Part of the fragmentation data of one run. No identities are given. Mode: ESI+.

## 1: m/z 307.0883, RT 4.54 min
#mz	RelativeIntensity
92.9828	5
95.0877	6
97.0790	6
119.0754	6
123.1133	6
125.0048	14
135.0272	5
144.0403	5
154.0777	7
155.0848	7
160.1105	5
166.0643	7
168.0336	5
171.0141	5
172.0617	5
177.9042	5
178.0819	9
181.0773	5
182.0838	61
183.0880	23
185.0861	6
190.0215	7
194.0543	7
194.0847	6
195.0941	5
206.1227	7
207.1039	6
213.0435	5
219.0768	8
232.1272	6
243.1083	5
258.1010	8
261.1333	9
272.8129	6
281.0861	5
307.0885	100

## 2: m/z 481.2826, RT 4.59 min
#mz	RelativeIntensity
110.0704	27
116.0697	17
126.0507	12
129.1015	10
136.0745	72
137.0775	12
160.0712	10
166.0911	10
168.1478	10
169.1497	10
177.1485	20
182.1392	12
187.0666	11
191.1520	12
192.1008	10
203.0927	13
229.1534	10
233.1924	10
235.1172	11
249.1566	16
254.2545	25
256.2362	100
257.2368	33
263.1338	10
263.2059	10
277.1663	11
280.2390	21
288.1141	12
297.2621	31
298.2491	11
315.2792	11
363.2671	13
364.2763	14
381.2812	48
382.2856	27
466.3673	14

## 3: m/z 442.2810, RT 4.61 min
#mz	RelativeIntensity
110.0707	6
116.0693	5
138.0907	4
155.1181	7
169.1340	5
170.0442	4
171.1493	7
177.1493	7
187.0702	6
191.1410	6
197.1273	10
198.0847	4
199.1428	5
216.0949	5
254.2554	11
256.2365	100
257.2409	21
280.2384	5
282.2595	5
297.2648	5
298.2474	4
315.2719	6
353.2875	5
363.2739	9
365.2794	4
381.2828	46
382.2827	6
399.2975	5

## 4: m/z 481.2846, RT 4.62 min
#mz	RelativeIntensity
84.0444	24
102.0573	16
113.0730	16
116.0739	14
120.0811	17
129.1017	23
130.0605	22
136.0761	51
141.1327	15
169.1351	20
186.1146	20
188.1056	20
189.1102	15
230.0782	21
232.1053	15
233.1381	18
237.1280	19
239.2072	16
245.1644	21
247.1073	18
252.1396	15
254.2548	35
256.1344	15
256.2386	100
257.2409	19
265.1369	16
267.1180	18
281.1161	19
313.6836	14
363.2859	17
381.2826	47
382.2824	16
407.1527	18
410.1773	22
452.7241	16
466.3836	15

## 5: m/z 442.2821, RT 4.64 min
#mz	RelativeIntensity
110.0710	12
116.0707	4
122.1004	5
128.1067	5
129.0675	4
141.0666	6
155.1162	6
156.0745	4
168.1420	9
169.1478	5
171.1503	7
173.1267	6
177.1483	10
182.1423	5
191.1465	5
197.1271	13
199.1424	4
204.0970	5
214.2187	5
216.0987	5
224.0987	5
254.2593	15
255.2549	5
256.2369	100
257.2387	14
270.1093	5
279.2578	5
280.2385	8
297.2600	8
298.2473	5
315.2831	5
335.2750	4
355.3062	4
363.2730	13
381.2858	23
382.2838	5

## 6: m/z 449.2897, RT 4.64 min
#mz	RelativeIntensity
84.0469	5
101.0702	12
105.0713	5
119.0820	6
143.0830	6
168.1458	8
169.1264	6
171.1487	11
177.1513	6
183.1107	7
191.1399	10
197.1261	15
200.1013	12
201.0875	8
201.1194	6
218.1139	6
230.1134	6
231.1217	6
236.2168	5
239.2041	9
254.2589	16
256.2376	100
257.2393	13
263.2057	6
267.1181	10
269.1514	5
280.2343	12
298.2453	5
346.2585	6
363.2750	10
364.2710	7
365.2852	5
381.2845	38
382.2903	5
399.2944	10
447.2903	8

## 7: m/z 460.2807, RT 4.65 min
#mz	RelativeIntensity
86.0462	9
112.0922	9
127.0436	8
133.0695	8
138.0888	8
147.1064	8
171.0897	11
223.0734	17
223.1572	9
225.0378	9
225.0885	9
227.0791	11
231.1233	8
240.2213	9
250.1347	15
256.2361	100
257.2402	20
266.1238	10
277.1515	11
278.1432	9
285.1599	10
296.1570	11
325.1417	13
331.0849	9
338.1734	11
338.2231	11
356.1871	13
362.1793	13
364.1770	8
394.6527	10
401.7535	9
416.2601	10
424.7634	14
425.2558	15
451.2769	11
460.2780	36

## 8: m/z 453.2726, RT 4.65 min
#mz	RelativeIntensity
84.9581	12
110.0708	17
116.0706	13
129.1014	14
130.0890	25
140.0519	10
153.0641	10
159.0698	22
168.1367	10
172.0953	13
185.0834	10
193.1019	10
197.1293	18
198.1266	19
207.0345	10
209.1790	10
211.1377	10
214.1561	10
229.1261	22
235.1156	12
256.2356	100
257.2393	24
266.1171	14
271.0863	12
274.0647	11
359.1384	13
366.8435	10
373.6748	10
377.2646	10
403.2265	11
417.7597	17
418.2496	15
428.1140	10
432.7494	10
443.1677	10
453.2738	34

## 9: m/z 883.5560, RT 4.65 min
#mz	RelativeIntensity
110.0705	21
116.0707	12
143.0876	14
147.0770	12
167.0807	14
173.1277	11
210.9463	13
215.1395	16
217.1231	15
219.1075	17
227.2109	12
229.1505	25
230.1097	22
243.1597	11
244.1271	17
245.1378	15
256.2377	27
261.0859	13
276.1405	17
312.1927	11
313.1171	12
326.2039	23
329.1852	19
340.1560	11
344.1883	14
386.2439	11
405.2073	13
536.1118	13
557.2318	15
588.8224	11
684.7217	11
687.2207	12
757.8776	12
769.7354	13
881.4112	11
883.5545	100

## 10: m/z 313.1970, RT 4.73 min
#mz	RelativeIntensity
84.0482	13
96.0459	14
116.0663	13
120.0886	11
129.1022	10
140.0796	12
149.0601	17
160.0496	17
167.0596	72
168.0604	29
171.0726	11
176.9011	15
178.0615	28
183.1041	11
185.0714	67
187.0849	11
188.0504	14
195.0518	18
199.1326	11
205.0780	13
206.0571	24
211.0997	11
213.0655	18
214.0729	14
217.0740	15
240.0924	17
250.0976	25
256.2392	23
265.1556	11
266.1304	12
268.1049	14
271.1486	40
273.1334	39
274.1341	20
311.2562	11
313.1973	100

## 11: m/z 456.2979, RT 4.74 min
#mz	RelativeIntensity
86.0955	10
98.0604	5
109.0975	4
138.0892	4
155.0795	5
155.1180	7
161.0977	7
177.1471	5
185.1636	5
197.1274	12
200.1025	19
201.0862	8
214.1657	5
214.2131	4
215.1364	4
235.2151	6
239.2087	6
254.2587	12
255.2627	4
256.2368	100
257.2395	18
280.2407	7
297.2602	11
298.2509	5
337.2865	4
355.2666	5
355.3016	4
363.2731	8
380.2986	5
381.2829	43
382.2873	8
452.3560	8

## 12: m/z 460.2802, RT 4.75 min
#mz	RelativeIntensity
110.0714	7
161.0955	6
185.1619	5
198.1266	4
201.1217	5
203.1046	4
227.1810	4
237.0869	4
239.2152	5
249.1223	4
256.2367	100
257.2401	34
258.2379	7
263.1645	7
336.7337	8
345.7367	4
346.2433	4
356.1852	5
358.2455	4
364.2593	5
367.7371	8
381.2833	6
382.2856	4
416.2411	8
424.7562	7
438.2629	5
451.2773	6
452.3641	6
460.2809	27

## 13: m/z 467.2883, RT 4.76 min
#mz	RelativeIntensity
110.0748	5
166.0862	5
214.2110	6
233.1874	14
234.1924	5
235.1170	16
239.2134	4
254.2568	5
256.2376	100
257.2411	18
294.2173	4
336.7329	4
368.2442	5
409.7475	5
422.7611	6
431.7681	16
458.2815	5
467.2885	34

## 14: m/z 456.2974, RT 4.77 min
#mz	RelativeIntensity
86.0965	15
110.0589	5
110.0710	4
116.0688	4
119.0811	6
120.0842	4
155.0801	8
168.1440	9
169.1372	8
185.1652	9
195.0787	7
200.1013	18
201.0840	9
211.1465	6
212.1009	5
213.1610	7
214.1616	5
223.0824	5
225.1196	5
230.1135	5
235.2154	4
239.2100	5
241.0834	9
254.2576	8
256.2370	100
257.2381	19
264.2120	5
280.2381	8
291.1970	5
297.2599	7
298.2440	6
353.2921	4
363.2724	16
381.2835	33
382.2885	6
399.2968	5

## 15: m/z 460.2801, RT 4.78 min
#mz	RelativeIntensity
93.0730	7
110.0731	11
120.0798	9
155.1172	8
183.1206	8
197.1275	8
214.2168	11
215.1389	7
223.0691	7
251.1230	7
254.2655	7
256.2387	100
257.2403	24
263.1632	7
266.1383	7
270.2484	8
278.1911	8
282.1104	8
296.1729	8
298.2484	8
321.1547	8
322.1367	8
344.7350	7
371.2238	7
371.7505	10
380.2495	7
381.2844	10
406.1245	8
415.7543	14
416.7629	10
417.2458	8
424.7611	13
433.2345	13
444.2656	8
451.2708	7
460.2788	24

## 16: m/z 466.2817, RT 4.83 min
#mz	RelativeIntensity
110.0704	4
120.0805	40
124.0394	5
126.0536	9
138.0938	7
155.1189	5
158.0944	5
159.0941	6
168.1436	7
170.0467	5
176.1091	5
177.1494	7
182.1390	7
191.1443	10
197.1287	7
213.1863	8
219.1472	9
221.1265	5
227.1840	6
233.1840	7
239.2145	6
254.2601	9
256.2375	100
256.2961	5
257.2424	17
280.2386	8
319.2836	5
320.2740	5
345.1611	4
353.2908	5
355.3051	7
371.2926	7
381.2863	22
382.2873	6
434.3420	7
452.3554	11

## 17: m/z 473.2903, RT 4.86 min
#mz	RelativeIntensity
97.0637	10
102.0888	10
119.0485	13
120.0811	30
144.9391	10
156.1242	11
168.1449	10
170.0837	10
172.1051	19
176.1059	14
186.1112	11
197.0988	10
198.1290	10
209.0926	10
212.0816	10
228.1203	10
229.1546	25
241.0957	14
247.1080	10
254.2558	10
256.2381	100
257.2410	19
258.2410	11
280.1313	13
307.0798	10
316.1750	14
319.2836	11
331.2161	15
353.7448	11
375.6680	10
381.2841	39
388.2378	12
389.7337	10
408.9584	10
420.2140	10
471.2200	11

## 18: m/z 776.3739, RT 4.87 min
#mz	RelativeIntensity
86.0956	8
114.1050	7
129.1027	16
130.0867	7
147.1058	9
183.1514	10
187.1422	7
213.1253	7
229.1549	12
242.2110	7
244.1306	7
244.1650	7
260.1368	7
271.1615	7
303.0386	8
320.2315	7
326.1025	7
326.2051	49
327.2081	14
338.2021	11
360.1918	8
424.2332	9
435.1814	7
438.2179	9
441.0771	7
491.8776	7
512.2087	7
516.7399	7
517.1129	7
527.2855	7
570.0914	7
602.2903	7
673.3281	7
679.2574	8
730.3431	8
776.3683	100

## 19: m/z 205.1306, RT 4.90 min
#mz	RelativeIntensity
77.0406	11
79.0530	13
84.0773	10
84.9618	9
100.0571	9
100.0750	8
103.0531	21
104.9900	9
105.0687	100
106.0740	18
111.0866	8
114.9771	9
115.0581	9
117.0561	9
117.0711	13
118.0638	34
122.0965	9
123.0825	11
130.0633	22
131.0905	10
132.0463	11
135.0251	8
135.1083	10
143.0750	8
144.0763	14
146.0618	11
159.0968	9
162.0350	9
165.1468	9
166.9431	8
166.9842	8
167.0766	8
168.0983	8
172.0385	8
191.0947	9
195.0138	8

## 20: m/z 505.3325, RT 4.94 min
#mz	RelativeIntensity
93.0731	10
97.0773	5
99.0576	6
120.0813	6
129.1037	17
132.0802	5
136.9654	5
147.0791	6
173.0812	5
197.1293	5
199.1804	5
209.1634	5
219.0932	7
237.0221	5
243.0530	5
245.1275	9
245.1525	6
251.1677	6
254.0712	6
275.0902	5
282.1441	5
284.2769	5
287.1208	5
288.1394	5
290.0939	5
313.1106	5
322.1442	5
332.1100	5
337.1242	5
373.1430	5
377.9336	5
399.1488	5
407.1711	5
429.7080	6
447.1971	8
505.3343	100

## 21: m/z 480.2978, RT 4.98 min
#mz	RelativeIntensity
86.0969	34
91.0440	11
110.0718	12
112.0905	10
119.0823	16
120.0818	57
129.1009	16
146.0590	24
153.0671	11
160.1197	10
164.0920	10
170.1564	13
172.1009	13
186.0846	12
188.0683	21
201.0807	10
232.1128	12
233.1681	11
234.1923	13
235.1237	11
237.1350	11
244.1659	11
254.2595	22
256.2383	100
257.2440	38
259.0916	10
280.2410	17
297.1420	13
300.2045	11
309.0757	14
355.2758	14
381.2836	60
399.2997	14
440.3680	14
446.2735	10
466.3774	22

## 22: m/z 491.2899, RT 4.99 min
#mz	RelativeIntensity
93.0445	9
94.8633	10
98.0611	8
102.0571	8
116.0734	13
138.1243	8
169.0200	8
175.1187	10
181.0275	9
183.0775	12
195.0853	8
195.1086	8
201.1352	9
214.0565	100
215.0637	24
216.0512	8
237.1302	8
249.0681	9
256.2397	41
267.0627	9
269.1328	8
272.1586	8
281.1138	11
316.1575	8
317.0878	8
332.2859	9
353.1271	8
375.7000	8
378.3439	8
379.1099	9
397.0117	8
435.1723	24
436.1751	12
455.7665	12
456.2812	9
491.2964	20

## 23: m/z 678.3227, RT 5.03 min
#mz	RelativeIntensity
110.0687	17
116.0727	16
120.0807	8
148.8928	9
166.0836	8
178.0531	8
183.1487	51
184.1531	10
211.1425	52
212.1450	12
226.1579	9
229.1542	16
235.1527	8
244.1304	17
258.0486	18
278.1119	10
279.1257	10
282.1075	10
325.1287	100
326.1334	13
326.2043	32
326.7021	9
353.1231	47
354.1250	9
362.6835	9
363.1682	10
381.1363	10
392.1151	9
413.1656	10
432.1096	10
438.8878	10
450.1739	19
548.3280	15
579.9915	12
588.6453	9
596.2075	9

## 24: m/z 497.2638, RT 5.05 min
#mz	RelativeIntensity
101.0719	13
124.1236	14
126.1136	13
130.0663	24
148.0784	20
157.0743	43
158.0619	31
161.0954	100
161.1337	14
162.1003	33
163.0064	13
166.1019	17
167.0820	14
175.0850	86
177.0682	13
184.0766	21
203.0813	62
206.1255	15
214.1462	15
221.0921	26
236.1274	21
237.1014	14
257.1764	13
267.1188	15
270.1738	13
277.1813	20
300.0790	13
352.1725	18
358.1664	13
379.2024	17
385.1128	19
406.1623	20
423.1856	16
494.7870	13
495.2453	20
495.3752	13

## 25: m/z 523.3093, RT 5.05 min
#mz	RelativeIntensity
95.0622	44
102.0575	37
116.0904	37
119.0605	35
129.1011	68
132.0863	44
142.1385	35
156.0919	35
169.1337	100
183.1141	35
184.1317	65
216.0704	36
217.1116	38
222.0841	39
223.0943	37
231.0962	45
235.0107	35
253.0901	35
267.1248	55
276.0771	35
276.9762	34
283.3376	39
309.1840	88
310.2000	35
314.1658	38
319.1257	38
324.1526	43
327.1946	34
342.1229	35
345.1205	37
346.1812	38
374.0717	44
392.1704	43
423.1938	37
433.1228	35
440.5345	35

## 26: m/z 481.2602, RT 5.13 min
#mz	RelativeIntensity
87.0469	8
111.1182	7
122.0704	8
132.0781	10
136.0810	7
138.0658	11
142.0840	7
144.0551	7
145.0972	8
146.0599	8
147.1130	7
148.0838	8
172.0984	12
173.1251	7
179.1052	8
181.1541	8
183.1185	7
188.0700	10
211.0595	10
235.1711	10
236.1183	7
244.0056	8
248.0871	8
250.1756	15
251.1386	8
254.0996	13
259.1471	7
295.1457	8
298.2444	7
307.0729	7
314.6570	8
340.0251	7
365.9923	8
368.1669	7
375.1259	7
481.2591	100

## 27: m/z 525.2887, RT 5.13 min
#mz	RelativeIntensity
112.0905	9
129.0994	12
136.0807	8
143.1261	8
159.1240	8
168.0676	9
170.1407	8
172.1002	14
183.1441	10
184.0928	9
186.0832	9
196.1010	8
205.0842	12
210.0903	10
213.0627	8
225.0737	12
227.0936	8
244.1671	11
263.0948	9
279.2072	9
282.0843	10
292.9880	8
314.1687	11
315.0097	9
317.1443	8
340.1424	9
355.1745	8
355.2157	9
368.1974	8
389.1296	8
391.7377	8
406.0533	9
424.2005	8
450.9550	10
492.2524	8
525.2848	100

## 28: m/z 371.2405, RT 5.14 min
#mz	RelativeIntensity
81.9477	6
84.0849	6
84.9767	7
99.0459	6
105.0330	5
107.0472	5
139.0839	8
146.0596	6
159.0088	5
165.0871	5
168.0600	7
180.9162	6
181.1115	8
187.0690	6
188.0468	6
197.1225	6
202.0384	5
204.0495	7
205.1299	7
212.0672	6
215.7523	7
217.0741	6
229.0673	6
233.1886	8
244.1270	7
269.1818	6
289.0141	5
289.1053	9
296.8251	6
311.1900	6
329.1929	10
330.1971	8
346.1373	7
358.8707	6
369.2927	13
371.2401	100

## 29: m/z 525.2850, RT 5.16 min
#mz	RelativeIntensity
86.1037	9
120.0822	10
145.0710	8
149.0726	11
171.0841	7
171.9842	7
179.0920	13
185.1734	7
191.1227	7
197.1293	7
212.1354	7
213.0164	7
218.9378	8
231.1176	12
238.9831	7
253.9355	7
269.9814	10
271.1454	7
280.8973	8
283.0904	7
291.1945	8
295.1133	8
309.0374	7
315.1710	9
320.0592	7
329.1275	7
339.0108	7
341.0929	7
378.1005	7
391.7026	9
415.4564	7
417.0949	9
499.1970	7
503.1798	9
507.2859	7
525.2887	100

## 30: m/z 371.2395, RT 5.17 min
#mz	RelativeIntensity
73.0988	4
96.0442	4
98.0376	3
98.9786	5
100.9741	4
105.0697	5
107.0883	4
109.0867	4
130.0678	3
148.0550	4
151.0816	4
152.1438	4
169.0950	4
174.1022	3
186.0970	3
193.0346	6
195.0518	4
199.0954	4
215.9684	4
230.0621	4
233.0648	4
233.9700	4
247.0989	4
252.8059	3
255.1279	5
266.1321	4
272.8698	4
284.1114	4
285.9303	5
288.9567	3
295.0777	4
329.1925	14
341.1369	6
351.2000	4
360.2917	4
371.2396	100

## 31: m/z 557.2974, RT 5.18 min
#mz	RelativeIntensity
84.0466	20
87.0618	18
119.0368	16
122.8889	15
133.0486	15
135.0624	15
136.0576	25
153.1335	15
167.1183	25
170.1176	22
195.1152	24
207.0275	14
229.1154	14
235.1238	14
245.1125	15
259.0757	15
263.1403	98
264.1108	28
265.1196	20
271.1519	22
280.1471	34
284.1483	15
292.1620	15
295.1648	34
313.0409	14
343.1887	14
360.1892	100
367.1801	16
377.6755	15
416.1333	17
424.7169	15
426.7184	18
442.1010	15
442.1971	14
458.8028	17
510.0162	15

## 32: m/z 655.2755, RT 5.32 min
#mz	RelativeIntensity
84.1012	9
102.0536	7
110.0980	7
121.0889	7
164.1149	7
172.0988	7
181.1006	7
186.1240	7
201.0999	8
230.1165	11
252.1393	7
285.1273	7
298.1655	7
302.1915	7
310.1704	7
312.2007	7
316.1681	7
351.0471	8
360.1894	15
366.1635	7
377.7370	7
396.1131	7
419.4526	7
421.4743	8
422.9937	8
455.0421	7
470.1766	7
475.5235	8
507.3125	7
510.4289	7
512.0964	9
517.3278	7
553.2690	7
561.2885	7
566.0504	7
655.2737	100

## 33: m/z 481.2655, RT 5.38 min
#mz	RelativeIntensity
102.0938	9
109.0307	10
110.0717	22
118.0656	9
119.0902	9
120.0801	9
131.0954	10
132.0813	12
137.0663	8
144.0456	8
144.0829	9
146.0604	48
157.0748	8
159.0884	11
159.1161	13
161.0955	100
186.1164	9
188.0716	77
191.0952	10
194.1326	9
195.1436	9
203.1035	11
204.1111	10
205.1002	29
217.1603	12
227.0979	10
235.1653	9
244.1704	11
273.1424	11
313.2109	9
316.1753	9
352.1767	11
408.1861	15
409.1787	15
464.2467	9
481.2628	98

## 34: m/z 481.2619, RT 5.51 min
#mz	RelativeIntensity
86.0965	6
93.0753	7
108.0822	6
112.0804	7
133.0464	5
136.8867	6
142.0274	6
157.1320	5
173.0786	5
177.1528	6
183.0858	5
189.1630	5
234.9167	6
238.1758	6
239.0693	5
240.0923	6
253.1226	5
254.1004	6
257.1384	6
262.1628	6
277.1778	9
283.1374	6
293.0905	6
293.1313	6
295.1018	5
311.0957	5
316.2847	13
320.0826	5
333.1385	7
345.1766	7
352.2888	7
358.2935	5
407.2419	6
418.2660	6
461.3186	5
481.2632	100

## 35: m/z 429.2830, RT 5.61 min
#mz	RelativeIntensity
86.0614	3
120.0781	3
133.0655	9
139.0043	3
146.1144	4
152.0484	4
158.1529	4
166.0972	4
167.0978	4
179.1151	4
182.0840	4
185.9751	4
193.0127	3
197.1355	3
207.0670	4
213.0689	3
227.1251	3
235.1667	3
237.1235	3
267.9019	3
268.1947	3
270.1384	4
283.1381	3
295.0984	4
295.1463	4
311.0853	3
316.1515	3
353.2373	3
359.1686	3
366.0919	4
367.1483	5
383.1852	4
387.2317	12
388.2442	3
399.1818	4
429.2809	100

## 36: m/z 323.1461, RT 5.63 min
#mz	RelativeIntensity
81.9316	7
84.0795	7
100.9922	6
113.0842	7
130.0674	9
136.1260	7
139.0465	7
151.0744	7
162.1349	7
163.0855	7
169.1030	7
179.0657	7
181.1277	6
183.1424	7
194.8841	7
197.0184	9
201.0425	8
203.0401	7
208.0473	7
211.1871	7
215.1428	7
223.0663	14
233.1042	6
233.1410	7
237.0238	7
251.1209	23
256.1135	7
257.0751	7
260.0092	14
267.1086	8
271.1081	6
274.1062	9
278.0207	11
283.0896	7
309.0762	6
323.1447	100

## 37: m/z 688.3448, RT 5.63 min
#mz	RelativeIntensity
74.0109	17
104.0535	14
116.0711	21
116.0865	12
126.0514	12
144.0792	12
173.1333	12
183.1487	93
197.1328	12
211.1425	100
212.1465	16
231.1663	12
241.2350	13
250.0595	13
250.1552	14
268.0710	53
269.0713	20
287.1184	12
314.1776	13
326.2050	34
327.2121	15
335.1510	84
336.1518	23
355.2390	12
361.1274	12
363.1434	81
364.1862	12
400.1913	13
412.1824	16
453.6617	13
460.1945	39
480.2261	14
548.6369	12
622.8213	14
672.7213	16
688.3452	17

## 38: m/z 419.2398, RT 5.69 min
#mz	RelativeIntensity
84.0503	14
91.0365	14
110.0701	12
111.0849	12
113.0947	11
130.0666	11
138.0638	13
144.0661	18
148.0623	12
150.0451	13
153.9046	11
163.0270	13
170.9951	12
178.1013	15
181.0849	12
185.0916	12
213.0631	11
219.1733	11
235.0514	11
247.1085	13
254.1924	11
263.0893	13
293.1723	11
301.0872	12
315.1550	12
330.1902	15
335.1899	11
337.0960	12
342.0373	12
345.1472	12
350.2419	12
357.2212	17
361.4211	11
367.1309	12
417.2602	17
419.2404	100

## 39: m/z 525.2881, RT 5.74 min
#mz	RelativeIntensity
83.0655	9
112.0886	11
120.9860	8
122.1366	8
129.0665	8
130.0598	8
132.8929	8
138.0971	12
143.0829	8
154.0600	8
159.0592	8
172.1017	9
173.1098	9
195.1173	13
205.0249	8
240.1341	8
249.9006	9
250.0263	9
252.1525	9
258.1076	9
303.0739	8
313.1258	12
333.6561	9
351.6626	11
357.9529	8
359.2415	13
369.9893	9
395.9833	8
401.0029	8
403.2671	8
407.1805	8
487.1948	8
488.0200	8
499.9707	8
505.3373	9
525.2869	100

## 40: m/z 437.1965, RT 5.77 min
#mz	RelativeIntensity
110.0696	55
120.0477	44
128.9469	45
131.0911	40
145.9224	45
158.0795	57
168.0784	49
170.0634	40
172.0960	56
180.0700	45
185.1049	42
186.1108	41
186.1325	62
190.1225	42
197.0938	43
199.0072	47
209.0821	43
214.0858	43
222.0890	40
233.1902	41
234.1529	41
244.1582	43
250.0704	40
299.0421	40
301.1309	42
303.0394	49
306.1305	43
317.0566	45
322.1653	60
323.1595	41
342.1663	51
367.1312	41
401.2260	43
422.6555	56
431.1819	42
437.1956	100

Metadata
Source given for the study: environmental samples
MS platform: maXis
Preparation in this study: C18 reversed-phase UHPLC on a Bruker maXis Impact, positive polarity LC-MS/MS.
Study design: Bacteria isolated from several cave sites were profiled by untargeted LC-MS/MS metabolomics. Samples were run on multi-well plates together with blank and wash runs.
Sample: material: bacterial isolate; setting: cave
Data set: Cave Bacteria Metabolic Profiling
Accession: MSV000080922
